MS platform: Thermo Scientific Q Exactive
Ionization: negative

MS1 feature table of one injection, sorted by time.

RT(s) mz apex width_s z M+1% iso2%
328 162.960 7.9e4 11 - - -
328 100.926 4.0e4 10 - - -
328 299.006 1.3e5 25 - - -
328 183.898 5.4e4 21 - - -
328 144.916 3.1e4 9 - - -
328 316.979 3.0e4 17 - - -
329 246.981 1.8e5 14 - - -
329 148.906 1.7e5 7 - - -
329 181.009 1.4e5 13 - - -
329 224.803 1.4e5 31 - - -
329 204.971 1.4e5 6 - - -
329 270.942 6.8e4 10 - - -
329 123.989 6.6e4 13 - - -
329 345.015 5.9e4 31 - - -
329 215.838 5.9e4 19 - - -
329 132.982 4.0e4 13 - - -
329 381.009 3.5e4 20 - - -
329 368.977 3.2e4 15 - - -
329 238.969 3.1e4 27 - - -
329 410.987 2.9e4 13 - - -
330 236.971 1.7e5 58 - - -
330 188.056 6.0e4 8 - - -
330 283.029 5.4e4 20 - - -
330 225.796 4.8e4 24 - - -
330 236.879 3.6e4 8 - - -
330 119.947 3.1e4 14 - - -
330 99.926 3.1e5 11 - - -
330 182.921 2.4e5 22 - - -
330 159.869 1.0e5 62 - - -
330 161.082 1.0e5 31 - - -
330 220.944 4.8e4 2 - - -
330 172.958 4.5e4 13 - - -
330 165.019 3.3e4 22 - - -
330 286.917 3.1e4 5 - - -
331 135.030 1.4e5 10 - - -
331 127.040 1.3e5 179 - - -
331 262.955 9.6e4 2 - - -
331 144.067 6.5e4 14 - - -
331 142.996 5.0e4 16 - - -
331 247.843 4.7e4 18 - - -
331 160.061 3.3e4 23 - - -
331 156.912 1.9e5 5 - - -
331 135.045 1.9e5 48 - - -
331 278.929 7.3e4 3 - - -
331 220.996 5.3e4 29 - - -
331 245.845 5.2e4 12 - - -
331 376.906 4.9e4 4 - - -
332 112.923 7.4e4 2 - - -
332 158.911 7.2e4 3 - - -
332 235.974 6.2e4 31 - - -
332 158.909 5.6e4 2 - - -
332 181.917 5.5e4 2 - - -
332 74.024 4.8e4 18 - - -
332 121.039 4.2e4 29 - - -
332 118.030 3.8e4 35 - - -
332 105.046 3.1e4 18 - - -
332 137.072 2.8e4 10 - - -
332 196.073 2.8e4 12 - - -
333 105.955 2.5e5 3 - - -
333 150.002 1.7e5 28 - - -
333 305.161 1.5e5 2 - - -
333 168.067 1.4e5 2 - - -
333 363.202 1.3e5 3 - - -
333 182.955 1.2e5 11 - - -
333 317.161 1.1e5 2 - - -
333 215.051 1.1e5 3 - - -
333 179.918 1.1e5 3 - - -
333 224.166 1.0e5 3 - - -
333 264.094 8.6e4 2 - - -
333 361.187 7.9e4 3 - - -
333 375.202 7.6e4 2 - - -
333 333.156 7.2e4 3 - - -
333 419.229 7.0e4 2 - - -
333 157.052 5.9e4 4 - - -
333 137.061 5.3e4 2 - - -
333 299.150 4.6e4 3 - - -
333 124.040 3.6e4 29 - - -
333 235.979 3.5e4 12 - - -
333 387.203 3.4e4 3 - - -
333 403.264 3.3e4 3 - - -
333 129.077 3.2e4 17 - - -
333 180.957 2.7e5 3 - - -
333 387.038 5.5e4 2 - - -
333 95.050 5.2e4 3 - - -
333 153.056 3.9e4 8 - - -
334 385.040 1.1e5 3 - - -
334 157.179 7.4e4 2 - - -
334 100.004 6.1e4 31 - - -
334 392.937 1.1e5 13 - - -
334 139.976 7.0e4 7 - - -
334 728.878 7.0e4 2 - - -
334 608.910 5.0e4 2 - - -
334 159.066 4.8e4 5 - - -
334 394.935 3.9e4 7 - - -
335 314.980 2.8e5 12 1 6 -
335 160.993 2.6e5 7 - - -
335 550.878 2.3e5 6 - - -
335 454.918 2.1e5 5 - - -
335 686.811 2.0e5 6 - - -
335 134.944 1.9e5 7 - - -
335 338.929 1.5e5 6 - - -
335 784.788 1.2e5 5 - - -
335 508.886 1.0e5 4 - - -
335 510.934 9.3e4 7 - - -
335 212.957 8.6e4 3 - - -
335 552.876 8.5e4 5 - - -
335 114.980 8.5e4 5 - - -
335 396.979 8.4e4 4 - - -
335 552.895 7.6e4 5 - - -
335 355.919 6.8e4 7 - - -
335 590.831 4.8e4 4 - - -
335 450.614 4.7e4 4 - - -
335 153.017 3.8e4 38 - - -
335 452.901 2.9e5 6 1 7 35
335 356.941 2.8e5 5 - - -
335 744.853 2.5e5 5 - - -
335 412.957 2.1e5 6 - - -
335 630.902 1.6e5 6 1 15 49
335 352.734 1.5e5 4 - - -
335 353.157 1.5e5 6 - - -
335 354.925 1.4e5 6 - - -
335 746.850 1.3e5 4 - - -
335 842.829 1.2e5 3 - - -
335 392.880 1.2e5 5 - - -
335 490.857 1.2e5 6 - - -
335 219.006 1.0e5 9 - - -
335 786.785 7.2e4 5 - - -
335 632.880 7.0e4 3 - - -
335 398.978 5.8e4 2 - - -
335 650.872 5.7e4 3 - - -
335 884.762 5.4e4 3 - - -
335 171.006 5.4e4 6 - - -
335 451.228 4.9e4 4 - - -
335 340.927 4.8e4 5 - - -
335 185.155 4.7e4 5 - - -
335 154.051 4.0e4 13 - - -
336 506.888 2.5e5 6 - - -
336 97.977 1.8e5 8 - - -
336 352.731 1.3e5 6 - - -
336 588.834 9.6e4 7 - - -
336 688.809 9.6e4 5 - - -
336 294.903 9.2e4 14 - - -
336 240.952 8.6e4 6 - - -
336 436.906 7.5e4 4 - - -
336 256.947 7.0e4 6 - - -
336 244.113 7.0e4 39 - - -
336 844.827 6.3e4 2 - - -
336 172.985 5.4e4 6 - - -
336 746.832 4.8e4 5 - - -
336 670.836 4.6e4 10 - - -
336 257.942 4.5e4 3 - - -
336 157.930 1.9e5 8 - - -
336 648.856 1.5e5 6 1 15 56
336 312.933 1.5e5 6 - - -
336 534.922 1.3e5 6 - - -
336 435.951 1.3e5 7 - - -
336 299.002 1.2e5 10 - - -
336 258.964 9.4e4 6 - - -
336 332.953 8.5e4 5 - - -
336 145.969 7.1e4 4 - - -
336 882.763 7.0e4 5 - - -
336 137.996 6.2e4 5 - - -
336 328.900 5.7e4 3 - - -
337 159.965 2.7e5 14 - - -
337 436.946 2.2e5 7 - - -
337 158.970 1.9e5 14 - - -
337 356.922 4.4e4 4 - - -
337 494.957 4.1e4 5 - - -
338 159.053 2.5e5 5 - - -
338 177.092 4.1e4 11 - - -
338 134.945 3.1e4 7 - - -
338 212.957 9.1e4 4 - - -
338 516.951 7.4e4 5 - - -
338 84.009 6.0e4 13 - - -
338 490.914 5.3e4 13 - - -
338 492.855 3.9e4 3 - - -
338 534.903 3.3e4 3 - - -
339 418.974 1.1e5 6 - - -
339 294.960 1.0e5 16 - - -
339 119.077 5.0e4 14 - - -
339 495.281 4.1e4 5 - - -
339 156.971 1.2e5 5 - - -
339 352.213 6.9e4 5 - - -
339 99.047 5.9e4 12 - - -
339 379.234 3.2e4 4 - - -
340 147.068 2.4e5 5 - - -
340 106.041 6.7e4 9 - - -
340 217.107 3.7e4 7 - - -
340 184.098 3.5e4 9 - - -
340 152.047 3.2e4 7 - - -
340 99.045 1.2e5 7 - - -
340 137.061 6.0e4 5 - - -
340 235.974 5.9e4 9 - - -
340 167.071 4.4e4 8 - - -
340 377.218 3.9e4 3 - - -
340 139.077 3.7e4 9 - - -
340 206.942 3.5e4 9 - - -
340 435.259 3.4e4 5 - - -
340 535.311 3.3e4 4 - - -
340 345.155 2.9e4 3 - - -
341 113.061 2.7e5 5 - - -
341 97.066 1.5e5 6 - - -
341 205.989 1.1e5 5 - - -
341 317.160 1.0e5 4 - - -
341 333.155 7.7e4 4 - - -
341 275.150 6.6e4 3 - - -
341 277.129 5.3e4 7 - - -
341 346.260 5.2e4 5 - - -
341 433.244 5.1e4 5 - - -
341 391.197 4.9e4 6 - - -
341 195.102 4.6e4 3 - - -
341 335.171 4.5e4 4 - - -
341 389.218 4.4e4 3 - - -
341 221.155 4.2e4 5 - - -
341 124.040 3.9e4 6 - - -
341 321.192 3.8e4 4 - - -
341 127.077 3.8e4 8 - - -
341 361.223 3.5e4 4 - - -
341 235.121 3.3e4 3 - - -
341 359.207 3.2e4 2 - - -
341 247.119 3.2e4 6 - - -
341 161.963 3.0e4 6 - - -
341 377.182 2.9e4 3 - - -
342 105.955 3.0e5 9 - - -
342 155.072 2.6e5 7 1 10 -
342 459.327 2.2e5 7 1 34 -
342 120.038 1.8e5 77 - - -
342 363.202 1.4e5 5 - - -
342 168.066 1.2e5 6 - - -
342 305.161 1.1e5 5 - - -
342 259.118 9.8e4 9 - - -
342 148.907 9.8e4 3 - - -
342 379.197 9.7e4 7 - - -
342 224.165 8.8e4 7 - - -
342 437.239 8.4e4 4 - - -
342 375.202 8.0e4 5 - - -
342 361.187 7.3e4 5 - - -
342 421.244 7.3e4 5 - - -
342 419.228 6.7e4 5 - - -
342 477.270 6.6e4 2 - - -
342 519.347 6.5e4 8 - - -
342 204.968 6.5e4 6 - - -
342 299.150 6.1e4 3 - - -
342 241.108 5.9e4 7 - - -
342 156.967 5.9e4 6 - - -
342 301.165 5.8e4 4 - - -
342 319.176 5.7e4 2 - - -
342 297.153 5.6e4 7 - - -
342 273.134 5.5e4 4 - - -
342 124.007 5.4e4 7 - - -
342 181.917 5.3e4 3 - - -
342 187.097 5.2e4 10 - - -
342 153.092 5.1e4 4 - - -
342 217.108 5.0e4 2 - - -
342 347.171 5.0e4 6 - - -
342 123.049 5.0e4 4 - - -
342 321.155 4.9e4 5 - - -
342 357.192 4.9e4 3 - - -
342 403.234 4.8e4 5 - - -
342 331.176 4.7e4 5 - - -
342 417.213 4.7e4 5 - - -
342 345.192 4.7e4 2 - - -
342 415.233 4.6e4 3 - - -
342 373.186 4.5e4 3 - - -
342 166.051 4.5e4 6 - - -
342 405.213 4.4e4 3 - - -
342 461.275 4.4e4 3 - - -
342 191.108 4.2e4 9 - - -
342 245.103 4.1e4 7 - - -
342 474.883 3.9e4 5 - - -
342 475.255 3.7e4 3 - - -
342 233.103 3.7e4 7 - - -
342 173.082 3.6e4 8 - - -
342 403.197 3.6e4 3 - - -
342 235.181 3.5e4 5 - - -
342 285.182 3.4e4 4 - - -
342 343.176 3.1e4 3 - - -
342 447.260 3.0e4 6 - - -
342 401.218 2.9e4 4 - - -
342 185.093 2.9e4 3 - - -
342 329.160 2.9e4 3 - - -
342 141.070 3.1e5 3 - - -
342 138.020 2.3e5 11 - - -
342 179.918 1.3e5 7 - - -
342 215.051 1.3e5 6 - - -
342 123.057 1.1e5 8 - - -
342 137.025 9.9e4 9 - - -
342 82.041 8.7e4 10 - - -
342 84.028 8.4e4 6 - - -
342 215.092 5.9e4 9 - - -
342 166.014 5.8e4 8 - - -
342 136.040 5.7e4 6 - - -
342 151.051 5.4e4 17 - - -
342 122.061 5.1e4 7 - - -
342 145.087 4.8e4 7 - - -
342 101.061 4.7e4 9 - - -
342 93.035 4.6e4 8 - - -
342 195.077 4.2e4 8 - - -
342 136.052 4.0e4 4 - - -
342 206.966 3.7e4 5 - - -
342 196.073 3.3e4 7 - - -
342 137.072 3.2e4 6 - - -
342 173.118 3.2e4 9 - - -
342 76.012 3.1e4 9 - - -
342 403.264 3.0e4 5 - - -
342 165.067 3.0e4 6 - - -
343 73.029 2.8e5 9 - - -
343 151.040 1.3e5 12 - - -
343 281.108 1.3e5 5 - - -
343 82.030 6.9e4 5 - - -
343 152.035 4.5e4 7 - - -
343 201.077 4.2e4 8 - - -
343 102.056 3.2e4 9 - - -
343 112.015 3.1e4 9 - - -
343 211.134 3.0e4 9 - - -
343 118.030 3.0e4 10 - - -
343 251.097 2.9e4 3 - - -
343 130.061 1.6e5 34 - - -
343 126.056 1.5e5 8 - - -
343 122.024 6.6e4 9 - - -
343 144.045 5.7e4 10 - - -
343 154.943 4.2e4 5 - - -
343 105.960 4.0e4 6 - - -
343 158.072 3.7e4 6 - - -
343 83.049 3.1e4 7 - - -
343 169.051 2.9e4 9 - - -
344 149.024 5.4e4 9 - - -
344 217.836 3.5e4 4 - - -
344 193.108 3.1e4 5 - - -
344 153.031 3.0e4 9 - - -
344 183.992 2.9e4 5 - - -
345 171.958 3.2e5 5 - - -
345 162.940 2.9e5 4 - - -
345 148.907 2.1e5 4 - - -
345 174.992 1.9e5 6 - - -
345 186.103 1.7e5 9 1 12 -
345 215.837 7.6e4 5 - - -
345 88.004 7.0e4 9 - - -
345 160.949 6.1e4 2 - - -
345 183.005 5.6e4 9 - - -
345 236.879 5.1e4 4 - - -
345 376.906 5.1e4 5 - - -
345 165.041 4.4e4 7 - - -
345 146.025 4.2e4 6 - - -
345 238.877 4.0e4 6 - - -
345 168.030 3.5e4 7 - - -
345 297.244 3.4e4 10 - - -
345 242.176 3.4e4 7 - - -
345 110.036 3.3e4 9 - - -
345 241.156 3.2e4 4 - - -
345 203.930 3.1e4 2 - - -
345 101.024 3.0e5 9 - - -
345 94.981 2.5e5 7 - - -
345 145.050 2.4e5 3 1 9 -
345 119.976 2.1e5 3 - - -
345 117.019 2.0e5 6 - - -
345 116.935 1.9e5 7 - - -
345 182.922 1.6e5 3 - - -
345 157.087 1.6e5 17 - - -
345 136.862 1.5e5 3 - - -
345 173.956 1.4e5 5 - - -
345 157.872 1.3e5 3 - - -
345 74.024 1.2e5 5 - - -
345 88.040 1.2e5 9 - - -
345 159.887 1.1e5 2 - - -
345 164.042 1.1e5 5 - - -
345 138.860 8.8e4 3 - - -
345 216.028 8.8e4 6 - - -
345 224.803 8.5e4 3 - - -
345 184.919 8.1e4 3 - - -
345 182.920 7.9e4 3 - - -
345 135.971 7.4e4 6 - - -
345 195.051 7.4e4 3 - - -
345 177.077 7.2e4 6 - - -
345 278.929 6.5e4 4 - - -
345 116.035 5.8e4 6 - - -
345 157.871 5.4e4 3 - - -
345 96.960 4.9e4 7 - - -
345 161.082 4.8e4 7 - - -
345 219.002 4.7e4 4 - - -
345 245.845 4.7e4 2 - - -
345 226.801 4.3e4 2 - - -
345 94.030 4.2e4 8 - - -
345 158.082 4.1e4 6 - - -
345 159.869 4.1e4 3 - - -
345 111.009 3.9e4 8 - - -
345 79.957 3.7e4 4 - - -
345 203.092 3.7e4 8 - - -
345 247.843 3.6e4 4 - - -
345 120.987 3.5e4 9 - - -
345 231.087 3.4e4 6 - - -
345 187.061 3.0e4 6 - - -
346 158.939 2.6e5 5 - - -
346 165.038 2.5e5 6 - - -
346 116.929 2.0e5 3 - - -
346 156.912 2.0e5 6 - - -
346 160.935 1.6e5 3 - - -
346 159.066 9.9e4 9 - - -
346 158.910 6.5e4 6 - - -
346 71.013 6.1e4 8 - - -
